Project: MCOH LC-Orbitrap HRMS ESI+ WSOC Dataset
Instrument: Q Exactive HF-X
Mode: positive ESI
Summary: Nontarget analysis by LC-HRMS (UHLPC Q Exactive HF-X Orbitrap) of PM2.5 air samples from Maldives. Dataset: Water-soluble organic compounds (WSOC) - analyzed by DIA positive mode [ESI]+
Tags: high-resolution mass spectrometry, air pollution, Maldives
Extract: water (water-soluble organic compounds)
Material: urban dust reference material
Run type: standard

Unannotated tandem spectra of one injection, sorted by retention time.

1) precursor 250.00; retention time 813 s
# m/z,Int. [%]
53.0389,32
65.0387,48
77.0408,38
79.0589,44
81.0772,30
91.0593,94
95.0534,36
95.0897,31
98.9874,47
115.0541,100
128.0619,57
152.0619,67
165.0698,67
198.0496,84

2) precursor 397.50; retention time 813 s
# m/z,Int. [%]
55.0545,15
59.0606,100
67.0543,17
77.0409,9
79.0590,21
81.0772,16
91.0594,35
93.0741,12
95.0534,9
95.0898,10
105.0711,16
115.0542,14
128.0620,11
165.0699,9

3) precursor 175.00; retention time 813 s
# m/z,Int. [%]
51.0232,42
63.0230,36
65.0387,78
77.0408,41
79.0589,39
81.0772,35
89.0445,58
91.0593,100
93.0740,36
95.0534,41
105.0710,50
115.0541,95
131.0854,49
159.0803,41

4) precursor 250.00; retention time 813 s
# m/z,Int. [%]
53.0389,29
65.0387,45
77.0408,36
79.0589,43
81.0772,30
91.0593,94
95.0534,35
95.0897,31
98.9874,51
115.0541,100
128.0619,57
152.0620,66
165.0698,67
198.0496,92

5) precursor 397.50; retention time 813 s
# m/z,Int. [%]
55.0545,15
59.0606,100
67.0543,18
77.0409,10
79.0590,21
81.0772,16
91.0593,34
93.0741,11
95.0534,8
95.0898,10
105.0710,16
115.0542,14
128.0620,11
165.0698,10

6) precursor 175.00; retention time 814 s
# m/z,Int. [%]
51.0232,39
63.0230,37
65.0387,75
77.0408,40
79.0589,34
81.0772,35
89.0445,59
91.0593,100
95.0534,39
105.0710,48
115.0541,88
119.0855,35
131.0854,51
159.0803,42

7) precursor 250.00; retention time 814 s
# m/z,Int. [%]
65.0386,35
77.0408,31
79.0589,33
81.0771,29
91.0593,79
95.0533,31
95.0897,28
98.9874,42
115.0541,85
128.0619,53
139.0541,24
152.0619,62
165.0698,63
198.0495,100

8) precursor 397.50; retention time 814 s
# m/z,Int. [%]
55.0545,14
59.0606,100
67.0543,18
77.0409,9
79.0590,22
81.0772,16
91.0593,34
93.0741,11
95.0534,9
95.0898,11
105.0710,16
115.0542,13
128.0620,10
165.0698,8

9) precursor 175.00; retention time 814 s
# m/z,Int. [%]
51.0232,39
63.0230,35
65.0386,76
77.0408,36
79.0589,37
81.0771,35
89.0445,57
91.0593,100
95.0533,39
105.0710,50
115.0541,90
131.0854,49
135.0551,35
159.0802,44

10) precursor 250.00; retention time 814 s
# m/z,Int. [%]
53.0389,29
65.0387,43
77.0408,37
79.0590,40
81.0772,31
91.0593,88
95.0534,34
98.9875,44
115.0541,100
128.0619,59
139.0542,32
152.0620,72
165.0698,75
198.0496,97

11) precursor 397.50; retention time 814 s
# m/z,Int. [%]
55.0545,13
59.0606,100
67.0543,15
77.0409,9
79.0590,19
81.0772,14
91.0594,34
93.0741,11
95.0898,10
105.0711,15
115.0542,15
128.0620,12
129.0699,8
165.0699,9

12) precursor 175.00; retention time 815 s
# m/z,Int. [%]
51.0232,42
53.0388,34
63.0230,35
65.0386,77
77.0408,40
79.0589,39
81.0771,33
89.0445,53
91.0593,100
95.0533,37
105.0710,47
115.0541,88
131.0853,49
159.0802,47

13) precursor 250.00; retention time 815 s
# m/z,Int. [%]
53.0389,30
65.0387,40
77.0408,34
79.0589,35
81.0772,29
91.0593,82
95.0534,34
98.9874,41
115.0541,100
128.0619,57
139.0541,56
152.0620,66
165.0698,64
198.0496,84

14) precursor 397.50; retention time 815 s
# m/z,Int. [%]
55.0545,15
59.0606,100
67.0543,16
77.0409,10
79.0590,20
81.0772,14
91.0594,41
93.0741,11
105.0711,16
115.0542,20
128.0620,14
141.0698,12
266.9971,13
313.1794,10

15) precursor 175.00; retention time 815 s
# m/z,Int. [%]
51.0232,37
53.0388,33
63.0230,35
65.0386,76
77.0408,38
79.0589,35
89.0445,57
91.0593,100
95.0533,42
105.0710,46
115.0541,94
128.0619,33
131.0854,48
159.0802,46

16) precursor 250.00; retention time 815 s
# m/z,Int. [%]
65.0386,30
77.0408,26
79.0589,28
91.0593,61
98.9874,27
115.0541,100
128.0619,41
139.0540,90
152.0620,52
165.0697,41
168.0568,40
198.0495,49
204.0335,29
231.0204,26

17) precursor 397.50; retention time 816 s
# m/z,Int. [%]
59.0606,100
79.0590,21
91.0593,50
105.0710,17
115.0542,32
128.0619,21
139.0542,20
141.0699,23
159.0803,20
168.0569,22
203.1064,20
266.9970,53
268.9940,34
313.1792,25

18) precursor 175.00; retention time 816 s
# m/z,Int. [%]
51.0232,43
53.0388,37
63.0230,40
65.0386,83
77.0408,42
79.0589,36
81.0771,36
89.0445,59
91.0593,100
95.0533,41
105.0710,47
115.0541,97
131.0854,50
159.0802,47

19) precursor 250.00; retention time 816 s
# m/z,Int. [%]
91.0593,33
115.0541,80
128.0619,21
139.0541,100
141.0698,18
150.0463,22
152.0621,32
165.0698,21
168.0568,46
198.0495,27
203.0255,28
204.0336,40
231.0204,34
232.0282,21

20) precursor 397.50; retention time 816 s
# m/z,Int. [%]
59.0606,92
91.0593,49
115.0541,36
128.0619,20
139.0541,38
141.0698,37
159.0803,25
168.0568,41
186.0229,20
203.1064,23
266.9970,100
268.9940,66
313.1793,33
331.1898,20

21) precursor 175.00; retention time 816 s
# m/z,Int. [%]
51.0232,43
53.0388,35
63.0230,40
65.0386,80
77.0408,41
79.0589,35
89.0445,55
91.0593,100
95.0533,40
105.0710,45
115.0541,99
131.0854,49
156.0208,35
159.0802,45

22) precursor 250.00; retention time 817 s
# m/z,Int. [%]
91.0593,24
115.0541,74
139.0540,100
141.0697,18
150.0463,23
151.0543,18
152.0621,26
168.0568,45
198.0495,16
203.0255,26
204.0335,36
231.0204,30
232.0282,18
239.0021,17

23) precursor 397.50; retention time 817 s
# m/z,Int. [%]
59.0606,53
91.0593,26
115.0541,23
139.0541,29
141.0698,27
159.0803,15
168.0568,31
186.0229,15
203.1064,14
266.9970,100
268.0005,15
268.9940,63
313.1793,24
331.1896,13

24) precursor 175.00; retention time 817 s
# m/z,Int. [%]
51.0232,43
63.0230,37
65.0387,78
77.0408,40
79.0589,36
89.0445,57
91.0593,100
93.0740,35
95.0533,41
105.0710,48
115.0541,98
131.0854,48
156.0208,42
159.0803,45

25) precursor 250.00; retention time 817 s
# m/z,Int. [%]
91.0593,20
115.0541,64
139.0541,100
141.0698,17
150.0463,22
151.0544,17
152.0621,25
168.0568,46
198.0496,17
203.0256,26
204.0336,38
231.0205,33
232.0283,20
239.0021,18

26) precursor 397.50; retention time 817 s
# m/z,Int. [%]
59.0606,56
91.0593,24
115.0541,22
128.0619,11
139.0541,33
141.0698,30
159.0803,13
168.0568,37
186.0229,18
203.1064,13
266.9970,100
268.0004,14
268.9939,65
313.1793,17

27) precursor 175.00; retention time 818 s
# m/z,Int. [%]
51.0232,46
53.0388,38
63.0230,41
65.0386,84
77.0408,43
79.0589,35
89.0445,55
91.0593,100
95.0533,43
105.0710,46
115.0541,98
131.0853,49
156.0208,36
159.0802,45

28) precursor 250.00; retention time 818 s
# m/z,Int. [%]
91.0593,20
115.0541,70
139.0540,100
141.0697,17
150.0462,22
151.0543,18
152.0620,26
168.0567,49
198.0495,18
203.0255,28
204.0335,39
231.0204,33
232.0282,20
239.0021,19

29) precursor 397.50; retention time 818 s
# m/z,Int. [%]
59.0606,53
79.0589,11
91.0593,24
115.0541,22
139.0541,30
141.0698,28
159.0803,12
168.0568,33
186.0229,16
266.9970,100
268.0004,15
268.9939,65
270.9907,11
313.1792,18

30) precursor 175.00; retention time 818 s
# m/z,Int. [%]
51.0232,42
53.0389,37
63.0230,39
65.0387,78
77.0408,41
79.0589,34
89.0445,56
91.0593,100
95.0533,45
105.0710,49
115.0541,94
128.0619,34
131.0854,50
159.0803,41
